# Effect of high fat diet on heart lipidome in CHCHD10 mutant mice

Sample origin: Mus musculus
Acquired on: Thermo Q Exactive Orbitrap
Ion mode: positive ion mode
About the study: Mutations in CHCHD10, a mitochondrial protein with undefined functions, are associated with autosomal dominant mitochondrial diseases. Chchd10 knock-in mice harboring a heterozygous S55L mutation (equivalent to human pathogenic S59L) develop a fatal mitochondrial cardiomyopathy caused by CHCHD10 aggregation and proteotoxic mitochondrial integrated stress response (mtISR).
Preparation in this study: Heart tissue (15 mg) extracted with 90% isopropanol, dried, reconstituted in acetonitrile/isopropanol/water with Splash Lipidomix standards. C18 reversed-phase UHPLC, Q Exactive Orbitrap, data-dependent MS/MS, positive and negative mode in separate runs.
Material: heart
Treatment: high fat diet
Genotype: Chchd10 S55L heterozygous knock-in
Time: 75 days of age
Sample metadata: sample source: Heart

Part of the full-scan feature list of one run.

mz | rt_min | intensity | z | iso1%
656.582 | 22.42 | 1.1e6 | - | -
812.696 | 22.42 | 8.8e5 | - | -
676.659 | 22.42 | 6.9e5 | 1 | 50
578.522 | 22.42 | 5.8e5 | - | -
1062.779 | 22.42 | 5.8e5 | - | -
619.567 | 22.42 | 5.1e5 | - | -
675.612 | 22.42 | 4.7e5 | - | -
626.590 | 22.42 | 4.3e5 | 1 | 34
509.362 | 22.42 | 3.0e5 | - | -
355.320 | 22.42 | 2.9e5 | - | -
835.599 | 22.44 | 4.6e6 | 1 | 69
531.408 | 22.44 | 2.9e6 | - | -
644.634 | 22.44 | 2.2e6 | 1 | 45
389.305 | 22.44 | 7.1e5 | - | -
744.648 | 22.44 | 6.7e5 | 1 | 54
646.611 | 22.44 | 6.0e5 | - | -
916.707 | 22.44 | 5.9e5 | - | -
930.775 | 22.44 | 5.7e5 | 1 | 71
1032.804 | 22.44 | 4.9e5 | 1 | 53
663.949 | 22.44 | 3.9e5 | - | -
1008.800 | 22.44 | 3.7e5 | 1 | 75
1028.799 | 22.44 | 3.6e5 | - | -
634.586 | 22.44 | 3.6e5 | - | -
620.573 | 22.44 | 3.4e5 | - | -
477.445 | 22.44 | 3.3e5 | - | -
537.536 | 22.44 | 3.2e5 | - | -
390.308 | 22.44 | 3.1e5 | - | -
613.571 | 22.46 | 5.3e6 | 1 | 62
1056.820 | 22.46 | 3.8e6 | 1 | 60
841.680 | 22.46 | 3.6e6 | 1 | 52
662.644 | 22.46 | 3.4e6 | 1 | 54
726.638 | 22.46 | 1.1e6 | - | -
856.719 | 22.46 | 9.9e5 | 1 | 79
718.634 | 22.46 | 8.3e5 | 1 | 70
904.759 | 22.46 | 7.4e5 | 1 | 57
706.634 | 22.46 | 6.7e5 | - | -
759.573 | 22.46 | 5.6e5 | - | -
1004.789 | 22.46 | 5.2e5 | 1 | 55
710.616 | 22.46 | 4.9e5 | - | -
840.684 | 22.46 | 4.8e5 | - | -
870.695 | 22.46 | 4.4e5 | 1 | 39
698.665 | 22.46 | 4.4e5 | - | -
933.793 | 22.46 | 3.9e5 | - | -
668.654 | 22.48 | 5.4e6 | 1 | 45
1170.852 | 22.48 | 2.5e6 | 1 | 88
627.535 | 22.48 | 1.9e6 | 1 | 50
1061.775 | 22.48 | 6.5e5 | - | -
737.057 | 22.48 | 4.6e5 | - | -
526.430 | 22.48 | 3.8e5 | - | -
908.790 | 22.48 | 3.8e5 | - | -
788.893 | 22.48 | 3.7e5 | - | -
545.508 | 22.48 | 3.5e5 | - | -
666.639 | 22.48 | 3.4e5 | - | -
579.441 | 22.48 | 3.3e5 | - | -
737.748 | 22.50 | 4.3e6 | 1 | 55
723.733 | 22.50 | 3.6e6 | 1 | 53
608.670 | 22.50 | 3.4e6 | 1 | 48
658.611 | 22.50 | 2.4e6 | 1 | 33
694.681 | 22.50 | 1.2e6 | - | -
1153.826 | 22.50 | 8.5e5 | - | -
782.570 | 22.50 | 5.9e5 | - | -
823.714 | 22.50 | 4.8e5 | - | -
715.565 | 22.50 | 4.6e5 | - | -
661.950 | 22.50 | 3.8e5 | - | -
738.059 | 22.50 | 3.6e5 | - | -
914.779 | 22.50 | 3.4e5 | - | -
551.631 | 22.50 | 3.3e5 | - | -
674.584 | 22.50 | 3.0e5 | - | -
700.624 | 22.52 | 2.1e6 | 1 | 53
1030.804 | 22.52 | 1.8e6 | 1 | 64
680.665 | 22.52 | 1.7e6 | 1 | 41
1058.819 | 22.52 | 1.7e6 | 1 | 56
600.606 | 22.52 | 9.3e5 | 1 | 55
338.341 | 22.52 | 7.8e5 | - | -
784.585 | 22.52 | 6.6e5 | 1 | 65
677.000 | 22.52 | 3.5e5 | - | -
264.268 | 22.52 | 3.3e5 | - | -
373.322 | 22.52 | 3.3e5 | - | -
649.518 | 22.54 | 4.7e6 | 1 | 50
683.598 | 22.54 | 2.4e6 | 1 | 43
547.472 | 22.54 | 1.7e6 | 1 | 49
676.623 | 22.54 | 1.5e6 | 1 | 49
708.611 | 22.54 | 1.5e6 | 1 | 64
642.593 | 22.54 | 7.0e5 | - | -
1075.843 | 22.54 | 5.8e5 | - | -
756.670 | 22.54 | 4.9e5 | - | -
720.688 | 22.54 | 3.7e5 | - | -
646.640 | 22.54 | 2.9e5 | - | -
659.595 | 22.56 | 3.0e6 | 1 | 52
799.645 | 22.56 | 2.7e6 | 1 | 27
682.600 | 22.56 | 1.0e6 | - | -
858.719 | 22.56 | 8.6e5 | 1 | 67
735.634 | 22.56 | 4.0e5 | - | -
934.806 | 22.56 | 3.9e5 | - | -
781.613 | 22.56 | 3.8e5 | - | -
758.222 | 22.56 | 2.7e5 | - | -
832.702 | 22.58 | 9.1e5 | 1 | 55
1054.295 | 22.58 | 8.6e5 | 1 | 104
783.572 | 22.58 | 4.7e5 | - | -
337.273 | 22.60 | 4.5e6 | 1 | 21
